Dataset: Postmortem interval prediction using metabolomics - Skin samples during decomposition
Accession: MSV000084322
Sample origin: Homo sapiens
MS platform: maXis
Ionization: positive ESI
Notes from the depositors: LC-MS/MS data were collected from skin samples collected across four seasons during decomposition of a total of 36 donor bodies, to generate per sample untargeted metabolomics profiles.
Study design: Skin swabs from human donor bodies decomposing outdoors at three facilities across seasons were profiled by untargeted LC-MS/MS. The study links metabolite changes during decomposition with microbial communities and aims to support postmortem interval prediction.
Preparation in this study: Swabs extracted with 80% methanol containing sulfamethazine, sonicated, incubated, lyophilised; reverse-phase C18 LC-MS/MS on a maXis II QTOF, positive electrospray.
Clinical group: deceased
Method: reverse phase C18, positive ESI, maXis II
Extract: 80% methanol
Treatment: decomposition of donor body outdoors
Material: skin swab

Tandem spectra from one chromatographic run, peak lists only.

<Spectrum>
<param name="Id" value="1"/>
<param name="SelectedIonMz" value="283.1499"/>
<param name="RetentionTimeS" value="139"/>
<Mz>123.112 146.043 149.059 157.102 163.106 165.133 171.133 177.138 180.959 191.176 199.169 205.192 209.193 215.012 219.205 226.943 234.046 243.066 247.131 247.171 247.230 247.251 248.108 248.256 261.033 264.110 265.071 265.138 265.223 265.240 267.109 273.032 279.042 281.057 281.142 283.150</Mz>
<intensity>0.26 0.13 0.09 0.11 0.11 0.14 0.10 0.13 0.13 0.26 0.12 0.08 0.10 0.17 0.10 0.14 0.10 0.08 0.14 0.13 0.08 0.09 0.11 0.12 0.09 0.10 0.09 0.20 0.16 0.18 0.10 0.08 0.10 0.13 0.10 1.00</intensity>
</Spectrum>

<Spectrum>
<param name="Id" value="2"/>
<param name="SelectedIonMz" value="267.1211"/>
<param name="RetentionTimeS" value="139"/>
<Mz>95.083 109.020 163.113 189.089 197.104 207.066 221.103 233.118 249.072 249.120 250.105 251.081 257.235</Mz>
<intensity>1.00 0.57 0.44 0.83 0.47 0.57 0.78 0.68 0.62 0.35 0.25 0.77 0.52</intensity>
</Spectrum>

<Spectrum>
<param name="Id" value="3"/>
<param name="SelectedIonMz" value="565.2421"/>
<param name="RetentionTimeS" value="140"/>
<Mz>85.032 242.144 251.067 251.126 252.114 252.137 265.143 303.087 303.106 307.107 323.130 337.109 339.157 347.072 354.116 365.132 386.137 543.134</Mz>
<intensity>0.04 0.04 0.07 1.00 0.10 0.12 0.05 0.04 0.03 0.03 0.06 0.28 0.07 0.03 0.03 0.08 0.03 0.03</intensity>
</Spectrum>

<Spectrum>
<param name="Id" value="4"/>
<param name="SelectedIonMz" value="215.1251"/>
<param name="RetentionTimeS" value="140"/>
<Mz>101.042 102.048 134.112 139.074 151.060 153.951 161.136 181.034 182.117 183.028 197.076 199.090 200.100 207.050 215.127</Mz>
<intensity>0.22 0.20 0.10 0.20 0.12 0.08 0.19 0.17 0.19 0.17 0.18 0.19 0.12 0.21 1.00</intensity>
</Spectrum>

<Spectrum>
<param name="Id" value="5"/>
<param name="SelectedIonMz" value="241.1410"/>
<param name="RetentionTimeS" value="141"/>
<Mz>99.044 111.088 147.045 159.111 181.073 181.122 196.103 201.243 203.117 212.097 223.128 223.150 225.048 226.023 236.064 241.141</Mz>
<intensity>0.22 0.18 0.07 0.12 0.15 0.23 0.10 0.11 0.11 0.07 0.20 0.14 0.12 0.10 0.12 1.00</intensity>
</Spectrum>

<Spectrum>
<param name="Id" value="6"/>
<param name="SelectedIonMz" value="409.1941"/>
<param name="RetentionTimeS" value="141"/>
<Mz>111.150 163.058 164.102 212.111 231.079 233.065 235.098 239.093 241.149 244.164 247.083 251.065 259.054 265.101 267.162 274.922 277.036 291.075 293.160 301.107 303.103 313.993 339.227 345.191 348.164 350.020 357.226 362.971 384.935 391.186 393.044 407.192 407.224 409.199</Mz>
<intensity>0.02 0.07 0.02 0.05 0.06 0.11 0.04 0.06 0.04 0.07 0.04 0.06 0.04 0.08 0.02 0.02 0.05 0.05 0.07 0.06 0.03 0.04 0.10 0.04 0.06 0.04 0.06 0.04 0.06 0.16 0.04 0.07 0.07 1.00</intensity>
</Spectrum>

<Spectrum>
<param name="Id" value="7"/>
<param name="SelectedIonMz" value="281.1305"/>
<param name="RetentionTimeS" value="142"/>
<Mz>95.086 166.084 183.087 186.924 193.080 199.156 207.103 211.163 215.015 247.255 257.055 257.076 262.046 265.124 265.157 271.077</Mz>
<intensity>0.58 0.23 0.74 0.50 0.54 0.58 0.57 0.70 0.47 0.34 1.00 0.59 0.47 0.70 0.73 0.58</intensity>
</Spectrum>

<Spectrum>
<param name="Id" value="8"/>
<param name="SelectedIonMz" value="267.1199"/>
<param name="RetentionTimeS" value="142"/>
<Mz>125.061 141.088 167.069 182.964 196.942 220.092 220.126 223.080 230.098 238.243 239.010 239.268 244.970 245.023 245.053 249.119 250.114 265.089 265.125</Mz>
<intensity>0.44 0.65 0.64 0.57 0.74 0.59 0.48 0.67 0.20 0.46 0.26 0.33 0.61 0.54 1.00 0.52 0.77 0.53 0.51</intensity>
</Spectrum>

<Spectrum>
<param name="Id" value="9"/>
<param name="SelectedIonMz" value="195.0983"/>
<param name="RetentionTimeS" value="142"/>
<Mz>97.990 179.061 179.122 195.102</Mz>
<intensity>0.15 0.18 0.16 1.00</intensity>
</Spectrum>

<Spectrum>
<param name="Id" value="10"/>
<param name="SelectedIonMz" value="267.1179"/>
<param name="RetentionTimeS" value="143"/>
<Mz>136.935 160.998 193.062 204.107 206.110 231.066 231.212 233.114 236.114 243.058 245.037 249.064 249.112 252.864 263.034 267.118</Mz>
<intensity>0.08 0.10 0.09 0.08 0.09 0.11 0.05 0.06 0.05 0.08 0.13 0.05 0.16 0.03 0.05 1.00</intensity>
</Spectrum>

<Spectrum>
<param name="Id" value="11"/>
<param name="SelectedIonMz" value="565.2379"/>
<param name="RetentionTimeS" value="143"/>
<Mz>151.118 193.044 217.057 223.108 224.819 244.102 248.973 251.059 251.125 252.117 252.147 253.115 253.137 261.070 262.105 264.130 267.118 291.052 293.087 303.085 304.063 305.067 323.125 337.049 337.106 338.094 338.121 339.182 341.190 365.109 365.139 366.121 395.147 435.108 521.170 563.126</Mz>
<intensity>0.08 0.06 0.19 0.06 0.07 0.06 0.07 0.10 1.00 0.13 0.09 0.10 0.08 0.08 0.09 0.06 0.11 0.08 0.09 0.19 0.08 0.07 0.07 0.07 0.51 0.10 0.14 0.07 0.07 0.24 0.12 0.07 0.07 0.10 0.08 0.07</intensity>
</Spectrum>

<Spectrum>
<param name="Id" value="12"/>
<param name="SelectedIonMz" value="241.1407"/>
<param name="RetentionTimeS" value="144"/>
<Mz>99.066 101.065 109.102 122.023 123.090 145.028 149.095 155.073 163.158 165.126 167.113 176.076 196.102 207.140 209.080 223.021 223.078 224.104 225.076 241.140</Mz>
<intensity>0.18 0.10 0.13 0.17 0.18 0.17 0.24 0.14 0.03 0.16 0.10 0.14 0.17 0.16 0.17 0.17 0.05 0.18 0.09 1.00</intensity>
</Spectrum>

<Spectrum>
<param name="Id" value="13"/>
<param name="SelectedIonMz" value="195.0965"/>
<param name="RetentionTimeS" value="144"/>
<Mz>107.049 107.088 111.047 113.063 135.047 151.046 165.040 177.060 195.096</Mz>
<intensity>0.06 0.08 0.09 0.07 0.08 0.08 0.06 0.06 1.00</intensity>
</Spectrum>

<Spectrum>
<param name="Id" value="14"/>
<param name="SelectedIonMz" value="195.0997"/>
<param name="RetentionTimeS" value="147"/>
<Mz>101.053 116.093 149.092 165.060 195.096</Mz>
<intensity>0.05 0.03 0.09 0.06 1.00</intensity>
</Spectrum>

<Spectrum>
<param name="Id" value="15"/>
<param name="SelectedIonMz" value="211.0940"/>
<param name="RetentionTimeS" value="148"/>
<Mz>105.031 120.087 123.041 125.022 131.053 138.098 148.994 149.021 149.061 150.049 153.092 162.009 167.072 167.150 193.086 195.113</Mz>
<intensity>0.35 0.15 0.08 0.10 0.20 0.18 0.09 0.15 1.00 0.14 0.13 0.23 0.18 0.12 0.27 0.14</intensity>
</Spectrum>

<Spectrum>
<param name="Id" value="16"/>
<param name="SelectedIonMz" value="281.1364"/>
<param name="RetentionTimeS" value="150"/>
<Mz>97.099 101.060 111.120 121.097 124.090 153.002 153.100 193.064 193.124 195.165 204.176 207.069 221.118 227.169 237.141 245.118 247.127 251.132 258.087 263.097 263.123 264.097 265.091 265.141 265.262 275.171 277.044 279.089 279.117 281.134</Mz>
<intensity>0.08 0.05 0.05 0.05 0.04 0.09 0.04 0.04 0.05 0.04 0.05 0.03 0.03 0.05 0.05 0.04 0.02 0.05 0.04 0.05 0.03 0.08 0.05 0.31 0.05 0.04 0.04 0.08 0.03 1.00</intensity>
</Spectrum>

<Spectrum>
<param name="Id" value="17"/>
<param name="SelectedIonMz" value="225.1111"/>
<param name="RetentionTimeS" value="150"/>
<Mz>95.048 149.090 151.063 161.106 165.084 179.098 180.095 191.145 207.113 207.137 223.082 225.114</Mz>
<intensity>0.09 0.07 0.06 0.06 0.06 0.07 0.06 0.07 0.05 0.08 0.11 1.00</intensity>
</Spectrum>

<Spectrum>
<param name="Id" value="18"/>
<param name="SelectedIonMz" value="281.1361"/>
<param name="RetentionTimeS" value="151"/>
<Mz>99.045 137.131 139.109 149.010 157.086 158.008 175.095 212.955 219.015 219.988 221.077 223.116 229.116 233.161 247.134 247.208 251.124 252.113 259.034 262.188 263.123 265.117 265.144 265.258 269.040 273.108 277.108 278.034 279.084 279.128 281.136</Mz>
<intensity>0.04 0.04 0.03 0.04 0.06 0.03 0.04 0.04 0.02 0.02 0.03 0.03 0.03 0.05 0.01 0.05 0.08 0.04 0.02 0.04 0.04 0.06 0.07 0.06 0.02 0.02 0.03 0.02 0.03 0.04 1.00</intensity>
</Spectrum>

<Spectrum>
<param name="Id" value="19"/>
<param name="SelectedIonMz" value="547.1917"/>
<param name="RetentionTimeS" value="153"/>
<Mz>83.054 172.090 233.051 233.074 234.080 250.895 262.158 284.158 285.164 317.098 323.098 323.151 337.104 338.104 366.131 368.108 407.066 417.055</Mz>
<intensity>0.04 0.03 0.03 0.15 0.04 0.03 0.03 0.08 0.03 0.03 0.03 0.03 1.00 0.17 0.03 0.03 0.03 0.03</intensity>
</Spectrum>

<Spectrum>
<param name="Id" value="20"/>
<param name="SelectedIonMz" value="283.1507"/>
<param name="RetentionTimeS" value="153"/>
<Mz>95.081 97.067 115.064 133.069 147.110 160.093 166.087 175.144 190.107 193.995 206.121 207.058 210.957 221.016 238.126 241.096 241.259 247.115 247.238 248.129 249.123 259.080 260.046 263.154 265.108 265.140 265.228 265.256 266.143 267.037 270.098 281.093 281.141 283.150</Mz>
<intensity>0.04 0.07 0.06 0.05 0.05 0.04 0.02 0.05 0.03 0.05 0.05 0.04 0.05 0.03 0.05 0.05 0.03 0.06 0.05 0.05 0.05 0.05 0.02 0.07 0.06 0.48 0.05 0.04 0.06 0.07 0.04 0.05 0.16 1.00</intensity>
</Spectrum>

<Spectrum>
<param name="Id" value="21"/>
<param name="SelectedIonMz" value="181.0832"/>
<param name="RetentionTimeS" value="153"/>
<Mz>95.062 97.959 135.121 138.036 154.091 158.061 159.964 163.112 171.970 181.085</Mz>
<intensity>0.11 0.04 0.06 0.09 0.09 0.14 0.08 0.09 0.08 1.00</intensity>
</Spectrum>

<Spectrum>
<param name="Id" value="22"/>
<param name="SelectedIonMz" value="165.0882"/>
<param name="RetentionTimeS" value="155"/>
<Mz>91.039 106.040 107.051 141.959 147.081 165.085</Mz>
<intensity>0.18 0.21 0.20 0.20 0.11 1.00</intensity>
</Spectrum>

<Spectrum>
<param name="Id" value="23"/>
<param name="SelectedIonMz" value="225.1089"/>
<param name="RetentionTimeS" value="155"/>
<Mz>99.062 139.082 143.109 143.983 149.097 167.066 167.110 181.114 183.035 206.087 207.086 207.144 211.084 225.107</Mz>
<intensity>0.11 0.15 0.19 0.04 0.14 0.13 0.13 0.08 0.20 0.11 0.09 0.21 0.11 1.00</intensity>
</Spectrum>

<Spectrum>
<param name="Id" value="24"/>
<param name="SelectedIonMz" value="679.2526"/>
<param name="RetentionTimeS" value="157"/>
<Mz>337.103 338.114 365.048 365.136 366.092 366.142 367.130</Mz>
<intensity>0.57 0.09 0.04 1.00 0.06 0.15 0.03</intensity>
</Spectrum>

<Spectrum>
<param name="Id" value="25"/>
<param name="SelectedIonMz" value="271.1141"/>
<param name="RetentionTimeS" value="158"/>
<Mz>97.103 99.063 123.936 141.071 149.032 150.103 153.065 155.043 157.080 159.082 163.063 177.091 183.035 185.029 193.120 197.005 199.095 209.118 212.089 213.102 221.054 229.001 237.103 237.125 246.971 247.021 247.064 248.029 249.017 249.072 255.099 255.160 265.006 265.041 269.144 271.110</Mz>
<intensity>0.06 0.05 0.04 0.06 0.05 0.06 0.05 0.05 0.04 0.03 0.04 0.06 0.04 0.06 0.04 0.06 0.03 0.08 0.03 0.06 0.03 0.03 0.06 0.06 0.03 0.16 0.04 0.05 0.03 0.04 0.03 0.06 0.05 0.05 0.04 1.00</intensity>
</Spectrum>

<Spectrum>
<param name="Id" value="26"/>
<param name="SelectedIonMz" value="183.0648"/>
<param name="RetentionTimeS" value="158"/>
<Mz>95.017 95.049 97.958 106.053 123.019 123.043 124.018 124.047 140.043 141.931 141.968 155.068 156.019 156.062 159.972 169.110 173.081 183.068</Mz>
<intensity>0.09 0.26 0.08 0.04 0.09 0.36 0.08 0.07 0.14 0.08 0.20 0.35 0.09 0.03 0.18 0.09 0.03 1.00</intensity>
</Spectrum>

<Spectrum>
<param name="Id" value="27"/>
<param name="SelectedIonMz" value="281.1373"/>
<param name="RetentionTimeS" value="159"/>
<Mz>83.087 95.089 97.076 103.058 111.038 120.084 141.080 149.145 167.097 167.142 175.094 176.091 195.029 196.033 197.089 197.116 201.137 203.070 211.095 212.129 213.025 213.057 223.099 223.245 231.025 231.049 231.069 247.067 249.057 263.109 263.207 265.138 265.262 279.059 279.114 281.138</Mz>
<intensity>0.07 0.06 0.05 0.05 0.04 0.04 0.05 0.07 0.05 0.06 0.13 0.04 0.07 0.07 0.05 0.05 0.06 0.04 0.07 0.04 0.05 0.04 0.05 0.06 0.07 0.09 0.09 0.05 0.08 0.05 0.06 0.11 0.04 0.05 0.10 1.00</intensity>
</Spectrum>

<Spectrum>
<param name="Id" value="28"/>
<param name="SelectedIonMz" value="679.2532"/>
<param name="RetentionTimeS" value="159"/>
<Mz>337.104 338.111 365.134 366.141 367.136 367.173</Mz>
<intensity>0.58 0.12 1.00 0.25 0.07 0.04</intensity>
</Spectrum>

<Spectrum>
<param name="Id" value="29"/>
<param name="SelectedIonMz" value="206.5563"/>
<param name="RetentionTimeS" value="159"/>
<Mz>115.076 133.093 141.958 149.100 164.936 165.199 179.086 205.030</Mz>
<intensity>0.62 0.34 0.62 1.00 0.32 0.23 0.80 0.40</intensity>
</Spectrum>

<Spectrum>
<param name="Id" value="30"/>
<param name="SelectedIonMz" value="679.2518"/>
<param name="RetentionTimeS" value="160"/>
<Mz>169.056 231.042 337.104 338.075 338.113 365.133 366.138 367.146 367.193 406.090</Mz>
<intensity>0.03 0.03 0.47 0.05 0.17 1.00 0.21 0.05 0.03 0.03</intensity>
</Spectrum>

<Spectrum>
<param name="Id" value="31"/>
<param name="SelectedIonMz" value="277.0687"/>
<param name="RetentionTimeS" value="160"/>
<Mz>86.098 105.011 105.036 105.068 129.052 130.083 136.075 149.018 150.955 154.964 163.069 165.986 166.082 181.082 181.108 185.017 203.041 205.104 215.051 217.057 223.033 235.102 241.097 241.148 243.019 251.141 259.091 259.144 273.137 275.063 275.134 277.067</Mz>
<intensity>0.09 0.06 0.04 0.05 0.09 0.05 0.05 0.04 0.05 0.09 0.04 0.05 0.05 0.04 0.03 0.04 0.05 0.06 0.07 0.04 0.02 0.05 0.09 0.09 0.06 0.06 0.04 0.06 0.06 0.05 0.05 1.00</intensity>
</Spectrum>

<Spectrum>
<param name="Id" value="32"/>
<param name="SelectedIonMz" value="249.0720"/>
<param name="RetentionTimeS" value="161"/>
<Mz>161.090 165.086 172.017 172.053 185.055 187.082 189.128 190.044 195.096 204.987 207.103 209.110 212.122 213.105 215.009 215.046 231.203 249.074</Mz>
<intensity>0.11 0.03 0.14 0.09 0.09 0.13 0.17 0.12 0.06 0.07 0.14 0.08 0.07 0.13 0.04 0.10 0.05 1.00</intensity>
</Spectrum>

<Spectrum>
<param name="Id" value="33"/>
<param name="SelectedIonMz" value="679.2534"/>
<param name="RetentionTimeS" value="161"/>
<Mz>337.016 337.102 338.043 338.112 339.108 365.133 365.259 366.140 367.101 367.143 367.175 367.214</Mz>
<intensity>0.05 0.54 0.03 0.16 0.03 1.00 0.03 0.14 0.04 0.03 0.05 0.04</intensity>
</Spectrum>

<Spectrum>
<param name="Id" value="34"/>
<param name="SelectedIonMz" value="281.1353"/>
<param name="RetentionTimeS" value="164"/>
<Mz>92.878 97.045 97.093 127.047 153.077 179.110 186.059 193.151 197.120 203.098 213.174 217.122 223.097 235.073 241.203 245.149 246.147 246.227 256.093 263.209 265.142 265.167 265.251 276.130 279.113 279.147 281.134</Mz>
<intensity>0.03 0.11 0.09 0.05 0.16 0.06 0.07 0.09 0.15 0.05 0.09 0.07 0.08 0.06 0.08 0.06 0.08 0.06 0.11 0.10 0.10 0.06 0.04 0.04 0.05 0.04 1.00</intensity>
</Spectrum>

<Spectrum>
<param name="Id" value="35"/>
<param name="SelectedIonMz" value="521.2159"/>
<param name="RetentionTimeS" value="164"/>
<Mz>169.016 175.992 187.068 207.104 225.095 229.926 237.089 245.074 245.148 247.073 247.920 249.055 260.190 263.071 267.179 281.116 281.137 291.161 293.133 294.070 307.114 311.249 330.961 335.121 336.096 337.102 338.082 338.117 348.927 402.214 403.984 431.184 443.124 461.242 479.287 485.157</Mz>
<intensity>0.24 0.21 0.19 0.20 0.25 0.18 0.24 0.21 0.17 0.25 0.14 0.22 0.16 0.19 0.19 0.22 0.34 0.15 0.16 0.18 0.27 0.22 0.14 0.17 0.17 1.00 0.26 0.26 0.15 0.18 0.17 0.27 0.16 0.17 0.14 0.16</intensity>
</Spectrum>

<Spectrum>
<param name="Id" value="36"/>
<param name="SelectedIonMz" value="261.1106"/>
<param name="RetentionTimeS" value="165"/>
<Mz>85.030 97.027 160.986 165.130 221.119 224.123 225.109 226.938 227.109 227.153 239.064 244.165 245.127 245.142 261.108</Mz>
<intensity>0.10 0.03 0.10 0.09 0.06 0.06 0.12 0.04 0.03 0.09 0.08 0.06 0.08 0.07 1.00</intensity>
</Spectrum>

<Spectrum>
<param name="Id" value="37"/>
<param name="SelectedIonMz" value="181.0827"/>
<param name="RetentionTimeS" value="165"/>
<Mz>93.089 134.013 134.975 177.980 181.083</Mz>
<intensity>0.11 0.12 0.06 0.22 1.00</intensity>
</Spectrum>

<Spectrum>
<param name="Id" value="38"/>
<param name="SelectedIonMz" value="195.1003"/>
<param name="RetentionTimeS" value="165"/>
<Mz>99.040 133.097 149.102 179.109 195.099</Mz>
<intensity>0.11 0.09 0.14 0.09 1.00</intensity>
</Spectrum>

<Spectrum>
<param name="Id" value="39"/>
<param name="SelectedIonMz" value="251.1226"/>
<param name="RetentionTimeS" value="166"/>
<Mz>135.128 165.021 166.106 173.082 173.992 194.062 203.077 207.147 219.105 221.098 222.077 233.160 247.093 249.025</Mz>
<intensity>0.32 0.83 0.44 0.52 1.00 0.94 0.96 0.93 0.42 0.83 0.90 0.56 0.46 0.44</intensity>
</Spectrum>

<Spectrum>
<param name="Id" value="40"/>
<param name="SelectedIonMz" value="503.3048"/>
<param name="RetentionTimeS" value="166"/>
<Mz>87.046 89.059 133.057 133.086 134.059 175.077 177.111 178.118 205.033 217.098 219.120 221.136 231.103 239.149 263.087 265.104 265.170 267.097 279.106 281.054 283.172 285.180 295.122 295.158 327.054 327.181 331.160 353.225 415.227 415.261 441.255 441.997 442.227 460.285 485.140 485.320</Mz>
<intensity>0.11 0.16 0.10 1.00 0.16 0.09 0.81 0.30 0.09 0.11 0.15 0.35 0.13 0.29 0.13 0.12 0.14 0.13 0.09 0.09 0.17 0.10 0.09 0.21 0.10 0.10 0.12 0.11 0.09 0.11 0.09 0.10 0.11 0.16 0.09 0.10</intensity>
</Spectrum>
